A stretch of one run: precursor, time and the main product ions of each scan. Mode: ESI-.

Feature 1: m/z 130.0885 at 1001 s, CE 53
mass/charge,Rel. Int.
61.9884,100
88.0410,4
130.0889,5

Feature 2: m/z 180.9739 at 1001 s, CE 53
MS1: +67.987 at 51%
mass/charge,Rel. Int.
58.7535,37
62.3721,39
77.5919,42
91.9911,100
96.2333,50
120.2687,49

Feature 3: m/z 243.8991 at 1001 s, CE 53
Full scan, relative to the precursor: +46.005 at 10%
mass/charge,Rel. Int.
61.9884,100
70.5550,8
73.2738,9
74.8214,8
90.6347,8
91.9890,13
108.3342,11
223.6584,11

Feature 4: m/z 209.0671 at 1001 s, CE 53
mass/charge,Rel. Int.
61.9883,71
76.0946,71
82.0167,73
91.9911,100
127.9374,80

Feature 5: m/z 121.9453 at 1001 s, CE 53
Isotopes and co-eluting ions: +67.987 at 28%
mass/charge,Rel. Int.
51.7266,9
52.1661,10
55.4088,9
57.1146,9
61.9884,100
68.6415,10
95.2971,12
96.6266,10
97.4134,11
113.7880,12
119.7496,13

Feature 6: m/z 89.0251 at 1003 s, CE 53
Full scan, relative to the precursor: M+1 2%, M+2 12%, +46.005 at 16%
mass/charge,Rel. Int.
52.0312,2
71.0140,5
89.0251,100

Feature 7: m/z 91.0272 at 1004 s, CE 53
mass/charge,Rel. Int.
50.8608,67
63.0327,77
67.6684,76
81.1507,75
88.0447,100

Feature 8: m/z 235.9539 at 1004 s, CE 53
mass/charge,Rel. Int.
61.9884,100
91.9902,8
112.9728,6
166.8639,5

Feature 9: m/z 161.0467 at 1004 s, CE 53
mass/charge,Rel. Int.
91.9904,100
102.9659,55
140.0935,59

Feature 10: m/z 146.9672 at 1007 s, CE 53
mass/charge,Rel. Int.
61.9883,100

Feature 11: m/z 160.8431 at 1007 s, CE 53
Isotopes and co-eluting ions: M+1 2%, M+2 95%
mass/charge,Rel. Int.
54.0720,4
84.0054,5
90.8651,5
91.9900,6
160.8434,100

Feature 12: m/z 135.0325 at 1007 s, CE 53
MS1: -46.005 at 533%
mass/charge,Rel. Int.
65.0146,43
66.0098,11
89.0252,22
92.0262,100
135.0328,60

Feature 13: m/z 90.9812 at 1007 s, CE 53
mass/charge,Rel. Int.
51.7031,100
53.6887,98
56.4390,86
56.9639,86
60.3604,98
67.4536,89

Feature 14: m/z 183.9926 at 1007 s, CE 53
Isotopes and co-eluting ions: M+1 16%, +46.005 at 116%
mass/charge,Rel. Int.
57.9755,10
68.9960,100
69.9993,55
73.0875,7
112.9875,11
113.9903,17
117.8936,8

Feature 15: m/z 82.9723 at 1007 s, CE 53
mass/charge,Rel. Int.
55.0895,88
71.6889,100
75.8699,93
78.1500,97

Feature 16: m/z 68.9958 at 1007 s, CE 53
mass/charge,Rel. Int.
51.3438,86
54.6437,100
62.3947,97

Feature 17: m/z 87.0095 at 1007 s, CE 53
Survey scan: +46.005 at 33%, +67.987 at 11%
mass/charge,Rel. Int.
56.1381,79
58.0415,90
63.0016,100
63.1421,83

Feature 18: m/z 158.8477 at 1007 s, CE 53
mass/charge,Rel. Int.
57.7681,56
65.7896,52
67.3618,54
68.3947,51
71.5039,68
81.4042,61
88.7366,57
91.9889,77
94.1870,52
102.9904,100
120.5370,52
121.2570,58
136.7458,53
142.2798,57
158.8481,69

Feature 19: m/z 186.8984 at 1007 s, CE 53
mass/charge,Rel. Int.
61.9884,100
81.0426,9
91.9912,16
102.0925,10
122.8958,50

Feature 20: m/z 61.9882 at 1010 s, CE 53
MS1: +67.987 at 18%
mass/charge,Rel. Int.
61.9883,100

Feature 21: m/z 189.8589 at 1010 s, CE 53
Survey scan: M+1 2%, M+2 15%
mass/charge,Rel. Int.
61.9884,100
143.8665,55
161.8770,36
189.8592,6

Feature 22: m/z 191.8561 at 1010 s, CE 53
mass/charge,Rel. Int.
61.9884,100
79.0806,10
90.9591,9
91.9925,10
120.9469,9
145.8634,50
163.8741,44

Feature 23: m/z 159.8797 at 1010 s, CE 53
mass/charge,Rel. Int.
61.9884,100
84.0196,13
91.9921,16
93.9667,16
104.0991,16
141.8700,69
142.1510,15
159.8807,50

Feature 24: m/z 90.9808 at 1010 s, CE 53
mass/charge,Rel. Int.
52.8833,81
54.9218,84
79.6560,97
84.9454,100
88.1283,94

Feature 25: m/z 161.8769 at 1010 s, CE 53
mass/charge,Rel. Int.
82.4515,38
91.9902,50
121.6597,35
123.3191,48
143.8664,100
161.8770,58

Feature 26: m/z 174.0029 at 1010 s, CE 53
mass/charge,Rel. Int.
61.9883,100
77.0129,9
83.9172,8
91.9904,9
92.0470,9
96.0532,8

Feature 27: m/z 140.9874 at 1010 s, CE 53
mass/charge,Rel. Int.
53.3346,85
58.1068,88
63.5737,84
81.4896,89
85.6306,89
91.3396,91
91.9931,100
115.9554,94
130.2303,98

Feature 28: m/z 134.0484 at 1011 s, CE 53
mass/charge,Rel. Int.
69.0575,32
91.9918,37
107.0377,55
119.9339,43
134.0490,100

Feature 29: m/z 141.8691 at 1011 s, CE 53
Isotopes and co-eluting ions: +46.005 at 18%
mass/charge,Rel. Int.
53.7822,77
58.3497,95
58.5201,86
91.9899,92
94.7725,93
95.8762,99
110.3797,100

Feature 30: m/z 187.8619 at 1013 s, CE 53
mass/charge,Rel. Int.
61.9883,100
141.8694,65
159.8800,43
187.8625,6

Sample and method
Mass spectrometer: Thermo Q Exactive Orbitrap
Sample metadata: run type: blank
Dataset: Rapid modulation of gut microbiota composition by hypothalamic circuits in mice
